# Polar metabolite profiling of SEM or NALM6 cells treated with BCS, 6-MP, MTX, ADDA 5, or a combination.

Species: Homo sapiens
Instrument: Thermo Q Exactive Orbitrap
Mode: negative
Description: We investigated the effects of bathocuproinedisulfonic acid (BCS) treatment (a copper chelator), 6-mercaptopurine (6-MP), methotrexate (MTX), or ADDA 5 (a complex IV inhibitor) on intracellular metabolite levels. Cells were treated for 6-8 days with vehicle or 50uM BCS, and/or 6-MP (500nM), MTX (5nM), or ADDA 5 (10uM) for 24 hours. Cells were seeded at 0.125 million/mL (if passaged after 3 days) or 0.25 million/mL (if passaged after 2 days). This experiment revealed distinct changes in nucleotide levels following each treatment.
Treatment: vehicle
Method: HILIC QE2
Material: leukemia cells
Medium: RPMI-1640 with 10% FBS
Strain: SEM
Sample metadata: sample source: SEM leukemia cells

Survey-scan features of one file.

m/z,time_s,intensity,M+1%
241.085,140,2.2e5,-
547.078,141,4.6e5,29
135.031,141,3.8e5,-
232.073,141,3.6e5,-
446.972,141,3.4e5,-
561.971,141,2.4e5,-
691.070,141,2.3e5,-
359.066,141,1.7e5,-
138.987,141,1.4e5,-
527.034,142,8.8e5,29
428.056,142,8.5e5,27
400.062,142,8.5e5,22
503.982,142,6.7e5,-
550.078,142,2.6e5,40
318.986,142,2.0e5,-
245.039,142,1.8e5,-
328.040,142,1.6e5,-
458.067,142,1.9e6,22
177.032,142,1.3e6,-
163.053,142,1.1e6,-
204.079,142,9.8e5,-
255.060,142,9.7e5,16
703.999,142,9.4e5,-
164.060,142,8.3e5,-
414.077,142,7.7e5,16
267.062,142,7.2e5,-
246.089,142,6.8e5,-
137.073,142,5.7e5,-
386.082,142,5.6e5,13
206.058,142,5.5e5,-
430.072,142,4.7e5,25
263.067,142,4.2e5,-
173.119,142,3.6e5,-
548.062,142,3.0e5,-
348.066,142,2.9e5,-
443.039,142,2.5e5,-
287.050,142,2.3e5,-
392.055,142,2.2e5,-
305.078,142,2.2e5,-
479.091,142,1.9e5,-
254.698,142,1.5e5,-
270.044,142,1.4e5,-
350.046,142,1.4e5,-
257.982,143,5.0e5,-
256.073,143,2.8e5,-
627.052,143,2.5e5,-
351.004,143,1.9e5,-
127.986,144,2.3e6,-
253.047,144,2.3e6,-
137.037,144,2.1e6,-
134.050,144,2.1e6,-
661.058,144,1.6e6,45
396.034,144,1.5e6,14
176.036,144,1.5e6,-
129.057,144,1.5e6,-
153.024,144,1.4e6,-
497.093,144,1.4e6,23
206.005,144,1.3e6,-
93.046,144,1.3e6,-
214.146,144,1.3e6,-
561.149,144,1.2e6,24
128.994,144,1.2e6,-
491.106,144,9.9e5,-
157.088,144,8.6e5,-
143.981,144,8.3e5,-
260.050,144,8.2e5,17
168.014,144,7.8e5,-
197.013,144,7.7e5,-
207.013,144,7.5e5,-
584.111,144,7.1e5,27
505.121,144,6.8e5,-
267.099,144,6.7e5,-
172.053,144,6.6e5,-
166.065,144,6.1e5,-
534.046,144,5.8e5,-
526.166,144,5.0e5,-
504.072,144,4.9e5,-
120.005,144,4.8e5,-
435.062,144,4.7e5,-
362.046,144,4.6e5,8
222.000,144,4.4e5,-
225.034,144,4.3e5,-
249.088,144,4.1e5,-
256.156,144,4.0e5,-
421.017,144,3.7e5,-
207.078,144,3.6e5,-
385.035,144,3.5e5,-
413.954,144,3.1e5,11
339.084,144,3.0e5,-
238.049,144,3.0e5,-
136.029,144,2.8e5,-
312.996,144,2.5e5,-
373.991,144,2.4e5,-
223.073,144,2.4e5,-
241.145,144,2.4e5,-
330.002,144,2.3e5,-
577.144,144,2.2e5,-
657.060,144,2.2e5,-
474.062,144,2.2e5,-
362.994,144,2.2e5,-
696.129,144,2.2e5,-
582.094,144,2.1e5,-
604.090,144,2.1e5,-
244.029,144,1.8e5,-
245.972,145,6.9e5,-
122.026,145,2.2e6,-
105.047,145,2.2e6,-
167.047,145,1.7e6,-
106.018,145,1.6e6,-
95.025,145,1.5e6,-
108.066,145,1.5e6,-
112.042,145,1.4e6,-
94.030,145,1.1e6,-
259.034,145,7.7e5,-
139.052,145,7.3e5,-
119.026,145,7.1e5,-
140.037,145,6.8e5,-
336.977,145,6.8e5,-
229.024,145,5.8e5,-
193.026,145,5.2e5,-
428.002,145,3.2e5,-
110.026,145,3.1e5,-
106.042,145,3.1e5,-
91.030,145,2.9e5,-
471.992,145,2.4e5,-
273.053,145,1.8e5,-
258.171,145,1.7e5,-
287.992,145,1.4e5,-
522.237,145,1.4e5,-
663.057,146,1.7e5,27
261.088,146,1.6e5,-
842.561,148,3.8e5,-
185.988,148,3.5e5,-
324.019,148,3.0e5,-
849.611,148,2.5e5,-
120.034,148,2.1e5,-
593.165,148,1.5e5,-
278.013,149,6.9e5,-
205.063,149,6.1e5,-
777.107,149,2.6e5,-
794.558,149,2.6e5,-
822.583,149,2.3e5,-
789.553,149,2.2e5,-
607.154,149,2.0e5,15
201.068,149,1.9e5,-
177.068,149,1.9e5,-
591.159,151,2.0e6,31
382.985,151,2.0e6,-
135.047,151,6.8e5,-
767.548,151,4.4e5,43
119.063,151,4.4e5,-
203.003,151,3.6e5,-
275.067,151,3.6e5,-
764.528,151,2.6e5,-
869.579,151,2.6e5,-
662.982,151,2.4e5,31
151.041,151,2.4e5,-
819.562,151,2.2e5,-
214.146,151,1.9e5,-
213.079,151,1.6e5,-
448.140,151,1.5e5,-
235.073,152,5.7e5,-
805.989,152,2.5e5,52
742.542,152,2.5e5,-
173.073,152,1.7e5,-
191.084,152,1.6e5,-
383.976,154,1.0e6,-
337.991,154,8.5e5,-
172.992,154,5.1e5,-
167.084,154,4.2e5,-
620.043,154,4.1e5,44
217.062,154,4.0e5,-
646.988,154,2.0e5,-
476.078,154,2.0e5,-
383.986,154,1.9e5,-
517.977,154,1.5e5,39
290.991,155,9.5e5,-
183.996,155,7.0e5,-
764.973,155,4.0e5,-
744.557,155,3.3e5,-
382.006,155,2.2e5,-
136.018,155,1.5e5,-
843.564,155,1.4e5,-
602.121,155,1.4e5,-
121.001,157,2.2e6,-
135.053,157,1.8e6,-
135.066,157,4.2e5,-
306.019,157,2.0e5,-
384.980,157,1.9e5,-
872.604,157,1.7e5,-
366.057,158,4.0e5,26
245.057,158,2.2e5,-
793.548,158,2.1e5,-
273.053,158,1.6e5,-
91.022,160,1.1e6,-
553.096,160,2.6e5,-
426.955,160,2.5e5,31
149.073,160,2.1e5,-
189.068,160,1.7e5,-
819.562,160,1.4e5,-
233.057,161,2.2e5,-
353.100,161,5.7e5,-
210.024,161,3.5e5,-
192.068,161,3.3e5,-
211.098,161,2.0e5,-
266.115,161,1.7e5,-
461.041,163,8.6e5,22
398.970,163,1.9e5,-
337.980,164,1.6e5,-
371.060,165,1.7e5,34
310.003,166,8.6e5,13
135.100,166,5.8e5,-
83.014,166,5.8e5,-
548.062,166,5.0e5,30
338.100,166,3.7e5,-
290.061,166,3.7e5,-
266.013,166,2.6e5,-
520.067,166,2.2e5,-
156.014,166,2.0e5,-
205.161,166,1.9e5,-
184.062,166,1.8e5,-
139.009,166,1.7e5,-
135.074,166,1.4e5,-
195.078,166,1.4e5,-
552.093,167,1.0e6,-
261.937,167,9.2e5,-
101.061,167,3.6e5,-
223.986,167,2.3e5,-
284.024,167,2.0e5,-
378.041,167,2.0e5,11
366.067,167,1.7e5,-
523.086,167,1.7e5,-
204.052,167,1.7e5,-
126.907,167,1.6e5,-
247.073,168,1.5e6,14
414.945,168,1.5e5,-
365.065,170,1.3e6,-
126.013,170,1.3e6,9
181.063,170,9.0e5,-
522.083,170,6.7e5,-
143.073,170,1.9e5,-
292.040,170,1.4e5,-
144.032,171,6.8e5,-
211.073,171,3.9e5,-
200.003,171,1.4e5,-
384.963,173,2.1e5,12
219.078,173,1.3e6,15
413.942,173,9.6e5,-
135.946,173,2.5e5,-
140.013,173,2.0e5,-
194.047,173,1.7e5,-
352.991,173,1.6e5,-
249.088,174,1.8e5,-
170.010,174,9.2e5,-
577.090,174,6.5e5,34
84.009,174,5.2e5,-
423.061,174,2.2e5,-
122.008,176,5.0e5,-
122.996,176,1.9e5,-
157.088,176,1.5e5,-
147.021,177,1.1e6,-
446.972,177,8.8e5,19
166.055,177,4.8e5,-
191.047,177,2.0e5,-
165.994,177,1.8e5,-
100.040,179,1.6e6,-
353.050,179,1.3e6,22
87.009,179,8.6e5,-
180.989,179,8.5e5,-
150.991,179,7.0e5,-
135.053,179,5.2e5,-
210.042,179,2.0e5,-
185.003,179,1.7e5,-
650.042,180,4.8e5,28
98.025,180,2.7e5,-
190.055,180,1.6e5,-
177.068,180,1.6e5,-
195.004,180,1.6e5,-
179.997,182,1.4e6,-
309.019,182,6.1e5,17
368.966,182,3.6e5,-
181.015,182,3.6e5,-
533.992,182,2.6e5,-
116.037,182,2.1e5,-
125.026,182,1.9e5,-
266.032,182,1.6e5,-
295.094,182,1.6e5,-
176.029,182,1.5e5,-
149.999,183,1.1e6,-
407.002,183,5.8e5,24
526.132,183,3.2e5,32
679.070,183,3.2e5,-
198.060,183,1.9e5,-
154.982,183,1.4e5,-
563.020,184,4.3e5,-
121.031,185,1.8e6,-
265.029,185,1.1e6,-
295.040,185,8.2e5,-
354.029,185,4.5e5,21
398.951,185,4.4e5,-
399.943,185,4.3e5,20
299.041,185,4.2e5,33
197.995,185,3.2e5,-
198.042,185,3.1e5,-
512.062,185,2.6e5,-
199.962,185,2.2e5,-
415.007,185,1.5e5,-
350.046,185,1.5e5,11
209.058,186,1.4e6,13
192.031,186,7.4e5,-
161.991,186,7.2e5,-
108.005,186,4.5e5,-
545.044,186,4.4e5,28
491.884,186,4.3e5,-
197.997,186,4.0e5,-
323.089,186,2.4e5,9
164.036,186,1.6e5,-
199.026,186,1.5e5,-
179.047,188,6.5e5,-
199.992,188,4.3e5,-
449.012,188,3.7e5,-
439.046,188,2.2e5,-
411.051,188,1.7e5,-
197.975,188,1.6e5,-
219.042,189,4.6e5,-
680.052,189,3.2e5,-
578.073,189,2.6e5,19
442.933,191,8.6e5,19
128.037,191,5.7e5,-
186.115,191,3.5e5,-
198.987,191,3.3e5,-
293.078,191,3.0e5,-
152.037,191,1.9e5,-
565.007,191,1.9e5,-
154.052,191,1.4e5,-
336.019,191,1.4e5,-
340.014,192,7.1e5,11
522.854,192,2.8e5,20
251.068,192,2.4e5,-
394.072,192,1.9e5,-
165.998,192,1.7e5,-
122.004,192,1.6e5,-
127.031,192,1.5e5,-
490.881,193,2.0e6,-
443.095,193,1.0e6,-
124.995,193,9.5e5,-
256.047,193,8.4e5,15
564.004,193,4.8e5,-
492.877,193,4.7e5,-
151.995,193,4.4e5,-
202.037,193,4.0e5,-
197.980,193,3.4e5,-
206.094,193,3.3e5,-
200.987,193,2.7e5,-
311.089,193,2.5e5,-
681.035,193,2.2e5,49
165.021,193,1.8e5,-
142.964,195,1.2e6,-
175.052,195,4.7e5,-
153.994,195,4.3e5,-
182.047,195,2.3e5,-
170.996,195,1.9e5,-
287.997,196,9.1e5,17
250.018,196,4.6e5,-
124.000,198,1.9e6,7
193.063,198,1.2e6,17
441.079,198,6.1e5,18
106.997,198,2.4e5,-
212.057,198,2.3e5,-
480.892,198,1.4e5,-
396.999,199,5.1e5,22
383.976,199,2.7e5,-
444.098,199,2.5e5,-
220.019,199,2.3e5,-
119.063,199,1.7e5,-
171.031,199,1.7e5,-
183.984,201,5.2e5,-
223.073,201,2.7e5,-
437.012,201,2.3e5,-
458.876,201,2.1e5,-
130.024,201,1.4e5,-
320.973,202,1.3e6,-
321.966,202,8.2e5,-
379.992,202,6.0e5,-
413.959,202,4.0e5,-
849.610,202,1.8e5,-
151.990,202,1.5e5,-
154.982,202,1.4e5,-
219.176,204,3.7e5,-
199.171,204,3.4e5,-
341.100,204,2.9e5,-
87.045,204,2.8e5,-
131.063,204,2.1e5,-
125.998,204,1.7e5,-
412.955,205,2.2e6,-
152.000,205,1.7e6,-
383.966,205,1.4e6,20
89.024,205,1.1e6,-
337.980,205,3.1e5,-
167.000,205,3.1e5,-
